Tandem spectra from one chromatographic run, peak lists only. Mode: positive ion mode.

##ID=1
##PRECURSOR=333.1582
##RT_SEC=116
#MZ,rel. int.
105.033,30
149.059,100
150.064,16
188.070,4

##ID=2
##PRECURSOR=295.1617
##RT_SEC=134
#MZ,rel. int.
84.080,4
91.055,11
119.048,18
120.055,4
131.084,3
133.099,3
136.075,100
137.077,8
149.046,3
186.095,4

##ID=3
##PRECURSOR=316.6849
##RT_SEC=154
#MZ,rel. int.
72.083,5
84.082,12
86.097,9
105.033,35
107.050,5
110.072,6
112.085,3
114.091,7
116.069,14
120.080,4
129.101,10
130.053,4
143.058,3
145.063,3
149.059,100
150.090,7
157.109,5
158.090,3
159.114,6
169.132,5
173.127,8
180.105,6
195.090,7
198.114,6
211.154,4
226.140,4
227.079,4
239.148,12

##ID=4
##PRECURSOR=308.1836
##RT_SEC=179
#MZ,rel. int.
72.083,10
97.076,3
114.102,28
122.036,6
131.129,31
137.059,100
138.063,10
149.058,5
151.075,5
157.107,5
161.059,19
176.071,4
177.053,11
191.069,17
199.114,3
203.070,7
219.063,17
220.067,3
221.059,6
225.091,5
229.125,6
253.083,12
267.101,6
285.111,22
286.114,4
289.151,5
290.136,10
295.092,5

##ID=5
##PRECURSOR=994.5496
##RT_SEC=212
#MZ,rel. int.
126.055,1
195.111,2
227.173,2
324.230,2
379.198,1
421.281,1
508.235,2
574.272,2
637.284,2
671.326,12
672.326,3
673.331,1
734.402,1
768.378,100
769.381,42
770.386,10
771.390,2
863.460,1
994.545,22

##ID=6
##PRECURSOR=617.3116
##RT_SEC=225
#MZ,rel. int.
98.084,3
124.076,11
125.004,5
130.053,5
138.090,5
144.077,6
170.062,5
176.048,45
177.050,3
180.101,46
181.104,6
188.048,8
224.100,9
245.115,3
270.090,25
271.092,4
303.169,21
304.174,5
315.148,100
316.148,16
317.144,5
393.970,8
413.974,4
455.986,5
475.988,6
477.989,10
540.006,29
558.013,9

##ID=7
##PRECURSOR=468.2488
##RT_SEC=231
#MZ,rel. int.
110.071,1
120.081,1
156.077,2
180.102,2
195.089,1
211.121,1
212.131,1
225.136,1
271.141,2
272.143,1
283.145,1
284.151,1
285.158,18
286.163,2
343.164,21
344.171,100
345.174,22
346.176,3
347.172,2
466.293,2
468.248,8

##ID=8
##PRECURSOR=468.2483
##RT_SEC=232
#MZ,rel. int.
70.068,1
99.047,1
110.071,11
120.081,2
124.080,3
130.062,2
133.086,2
156.077,16
157.077,1
166.088,2
180.102,9
195.085,2
207.098,1
211.126,1
227.058,1
271.142,3
283.149,1
285.160,11
286.160,2
301.150,1
303.171,1
343.165,18
344.171,100
345.176,23
346.144,1
346.177,3
466.311,2
468.252,8

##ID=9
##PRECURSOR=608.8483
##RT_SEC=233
#MZ,rel. int.
87.046,5
89.061,20
113.059,5
120.080,10
133.086,27
136.076,5
137.058,6
166.085,6
177.108,6
180.102,10
303.171,6
331.161,5
343.168,21
344.168,6
358.153,20
359.158,100
360.163,14
375.198,5
421.236,5
464.217,20
465.224,29
466.230,13
482.227,31
483.234,12
484.237,7
589.300,15
590.314,5
607.314,7

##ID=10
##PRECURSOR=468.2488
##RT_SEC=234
#MZ,rel. int.
110.073,1
120.081,1
121.088,1
156.076,3
180.100,3
225.137,1
271.142,2
283.142,1
285.159,17
286.160,3
343.165,17
344.172,100
345.175,26
346.178,4
468.250,8

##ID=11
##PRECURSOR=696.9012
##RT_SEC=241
#MZ,rel. int.
87.046,16
89.061,70
95.049,9
111.046,9
133.086,100
134.086,20
137.057,15
151.094,9
155.070,18
175.095,9
177.112,46
180.100,10
199.098,14
221.139,12
239.146,14
265.166,9
283.170,14
287.148,22
303.170,15
349.180,19
385.175,11
393.209,33
419.220,14
437.235,20
481.257,19
525.288,26
569.319,12
695.343,10

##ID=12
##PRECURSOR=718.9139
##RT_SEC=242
#MZ,rel. int.
87.045,12
89.061,70
131.070,13
133.085,100
134.090,10
155.069,21
175.098,9
177.111,48
181.084,10
199.092,11
217.103,18
229.149,8
239.148,15
261.128,9
283.177,9
287.143,8
303.171,16
331.174,15
349.185,19
375.195,10
393.208,19
419.227,14
437.236,25
472.209,35
473.210,14
481.262,24
525.285,24
569.316,11

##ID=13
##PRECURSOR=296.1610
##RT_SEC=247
#MZ,rel. int.
79.058,8
83.087,7
96.082,25
106.064,5
110.062,40
111.064,5
120.079,9
124.075,100
125.083,29
136.075,42
137.079,6
164.070,30
180.102,22
211.122,53
212.127,10
224.131,7
225.137,26
239.153,8
252.128,5
265.132,7
269.129,9
270.135,12
271.141,20
272.142,9
279.149,7
283.143,30
285.158,62
286.161,12

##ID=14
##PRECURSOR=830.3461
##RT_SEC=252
#MZ,rel. int.
89.061,2
113.057,2
123.040,2
124.074,3
133.085,8
138.088,3
177.111,5
180.101,80
181.103,7
303.170,100
304.172,17
391.093,2
403.097,11
404.096,4
430.340,2
431.337,3
528.178,18
529.181,4
530.200,3

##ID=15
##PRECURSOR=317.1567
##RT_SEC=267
#MZ,rel. int.
97.065,8
105.034,40
119.088,4
123.078,6
134.098,5
135.079,5
135.118,5
149.058,100
150.064,22
166.084,5
194.110,8
257.132,4
285.122,5
301.151,10

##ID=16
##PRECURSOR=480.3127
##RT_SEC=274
#MZ,rel. int.
104.112,2
106.069,3
109.068,3
123.080,4
137.096,3
152.070,2
180.100,4
184.072,12
195.084,4
217.155,3
267.126,3
279.125,2
279.159,2
295.144,3
303.168,2
313.153,6
343.160,4
345.213,2
350.245,2
359.162,3
380.330,19
381.336,7
382.346,100
383.349,35
384.350,3
398.342,6
399.339,2
478.299,6

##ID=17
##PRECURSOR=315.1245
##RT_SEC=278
#MZ,rel. int.
105.033,37
105.070,5
109.065,4
121.103,4
123.080,8
125.003,4
139.003,6
149.059,100
150.063,11
153.090,4
161.098,4
181.079,5
183.106,4
257.127,4

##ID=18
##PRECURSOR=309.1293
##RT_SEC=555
#MZ,rel. int.
60.048,69
85.103,74
95.088,49
109.100,63
121.063,87
121.102,64
123.079,76
137.137,52
179.104,40
181.080,100
237.107,51
249.111,41
251.087,45
253.129,43
307.149,81
307.188,50
309.132,76

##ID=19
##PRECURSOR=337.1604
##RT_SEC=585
#MZ,rel. int.
97.067,40
100.076,41
109.065,45
109.102,69
121.063,40
121.102,63
123.041,63
123.079,59
135.079,42
135.118,39
137.057,39
137.093,50
139.072,57
142.122,45
149.131,47
193.084,51
209.079,77
223.103,39
235.125,41
247.130,46
256.267,40
277.137,43
277.173,48
279.159,58
284.287,52
335.146,47
335.185,100
337.157,73

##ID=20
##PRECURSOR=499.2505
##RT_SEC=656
#MZ,rel. int.
111.081,13
121.063,21
123.041,100
123.080,13
137.057,39
139.075,17
179.066,25
179.105,31
181.084,46
183.060,16
193.083,23
195.098,45
197.076,14
209.077,19
221.114,18
223.093,32
237.109,39
239.085,15
251.125,14
253.101,13
255.120,41
279.120,15
281.135,18
295.147,20
309.167,27
313.162,16
369.189,22
499.252,19

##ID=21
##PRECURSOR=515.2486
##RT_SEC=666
#MZ,rel. int.
74.098,21
99.045,14
121.062,23
123.042,100
137.057,53
138.063,14
165.052,16
179.068,18
179.103,22
181.082,77
183.063,19
193.082,25
195.097,49
197.078,47
209.077,47
211.093,17
221.116,15
223.094,31
237.107,38
251.123,17
255.119,45
267.119,13
269.135,29
295.151,13
309.166,15
311.144,17
325.161,19
513.266,18

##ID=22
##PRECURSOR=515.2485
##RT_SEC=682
#MZ,rel. int.
121.063,17
123.042,100
137.057,37
138.063,14
139.073,12
179.105,15
181.082,51
183.062,13
193.084,11
195.098,39
197.078,23
209.076,25
211.095,19
221.112,10
223.094,19
235.131,17
237.108,25
239.090,13
239.124,10
251.123,13
253.101,17
253.142,11
255.121,40
267.120,26
281.135,15
325.160,22
513.261,12
515.249,11

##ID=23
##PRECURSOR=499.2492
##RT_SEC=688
#MZ,rel. int.
74.099,15
121.060,24
123.041,100
137.056,50
163.073,15
177.088,19
179.065,23
179.103,22
181.082,88
183.061,19
193.081,26
195.097,26
197.077,26
209.081,20
221.112,22
223.093,28
235.130,19
237.109,43
251.127,25
253.104,16
255.120,41
267.115,17
293.133,24
293.166,17
295.152,17
369.188,17
497.266,30
499.248,19

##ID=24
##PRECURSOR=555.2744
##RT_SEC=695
#MZ,rel. int.
123.042,100
137.056,45
138.063,21
165.051,22
177.088,29
179.065,27
181.083,81
193.081,31
195.095,52
197.078,39
209.077,55
221.113,25
223.091,21
235.129,36
237.110,51
239.088,21
251.087,22
251.120,20
253.139,25
255.118,23
267.120,29
293.132,20
295.110,26
295.150,45
309.167,21
311.145,40
313.159,22
553.299,21

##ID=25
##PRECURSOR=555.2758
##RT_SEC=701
#MZ,rel. int.
123.041,100
137.057,46
165.052,20
177.086,24
179.068,25
179.103,17
181.082,55
183.061,27
193.080,23
195.098,37
209.076,35
223.091,32
235.132,19
237.107,32
239.086,19
251.090,18
251.124,43
253.101,20
255.119,39
267.117,22
295.114,24
295.147,22
309.128,19
311.141,28
329.158,19
367.204,18
553.257,17
553.294,25

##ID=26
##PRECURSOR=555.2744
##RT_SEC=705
#MZ,rel. int.
74.098,16
121.061,20
123.041,100
137.055,37
165.051,23
179.101,16
181.082,50
193.081,26
195.097,38
197.078,43
209.077,36
223.091,19
235.130,16
237.107,41
251.126,21
253.106,20
255.119,21
267.117,26
269.133,16
293.133,19
295.114,23
295.148,22
297.129,18
307.149,21
309.163,19
311.145,28
427.223,18
553.290,22

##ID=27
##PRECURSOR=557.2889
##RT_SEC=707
#MZ,rel. int.
121.062,16
123.042,100
137.058,44
163.071,15
165.051,21
179.066,25
179.105,18
181.081,77
193.081,21
195.096,27
197.075,42
209.075,27
211.092,14
221.073,14
223.091,24
237.107,22
239.089,16
251.122,18
253.103,21
253.141,26
255.116,31
267.120,26
295.149,33
309.159,14
311.141,16
313.161,16
555.274,32
557.293,21

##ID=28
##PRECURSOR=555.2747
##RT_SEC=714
#MZ,rel. int.
121.061,21
123.041,100
137.055,52
165.050,21
179.066,22
179.102,20
181.082,63
183.060,21
193.081,27
195.097,32
197.078,18
209.077,46
211.089,19
221.115,23
223.093,39
237.108,54
249.107,17
251.124,22
255.120,32
267.119,18
293.134,20
295.111,26
295.147,31
309.132,19
309.163,17
311.143,28
325.161,22
555.274,22

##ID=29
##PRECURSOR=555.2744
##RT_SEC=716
#MZ,rel. int.
121.062,21
123.041,100
137.057,35
163.069,20
177.086,20
179.067,23
181.082,44
183.061,18
193.082,30
195.097,32
197.075,19
209.077,20
221.111,17
223.091,39
235.129,26
237.107,60
249.108,20
251.121,37
253.105,24
255.116,27
267.114,21
281.132,20
295.150,39
309.129,18
313.159,17
353.193,16
553.264,18
555.272,27

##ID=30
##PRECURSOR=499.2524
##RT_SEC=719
#MZ,rel. int.
121.062,32
123.042,100
137.056,37
139.072,25
163.071,16
179.068,16
181.083,83
183.063,18
193.085,23
195.100,50
197.078,37
209.078,22
221.116,20
223.094,58
235.129,21
237.109,45
239.088,17
251.127,24
253.103,25
253.137,18
255.120,44
267.122,19
279.125,16
295.150,37
311.145,18
313.161,19
369.185,18
499.252,27

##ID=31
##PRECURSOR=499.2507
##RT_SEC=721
#MZ,rel. int.
74.099,24
121.063,30
123.042,100
137.057,54
153.051,16
165.051,20
179.066,35
181.082,50
183.062,27
193.082,32
195.098,25
197.078,36
209.079,39
223.093,26
237.109,57
251.123,38
253.101,20
255.119,62
267.121,21
293.172,21
295.152,44
309.169,29
311.146,18
325.164,23
367.171,21
369.190,28
497.238,20
497.270,20

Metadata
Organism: Homo sapiens
Mass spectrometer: maXis
Preparation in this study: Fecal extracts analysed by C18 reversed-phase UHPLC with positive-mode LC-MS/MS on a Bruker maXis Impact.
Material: feces
Time: baseline
Treatment: baseline before ketone supplementation
Method: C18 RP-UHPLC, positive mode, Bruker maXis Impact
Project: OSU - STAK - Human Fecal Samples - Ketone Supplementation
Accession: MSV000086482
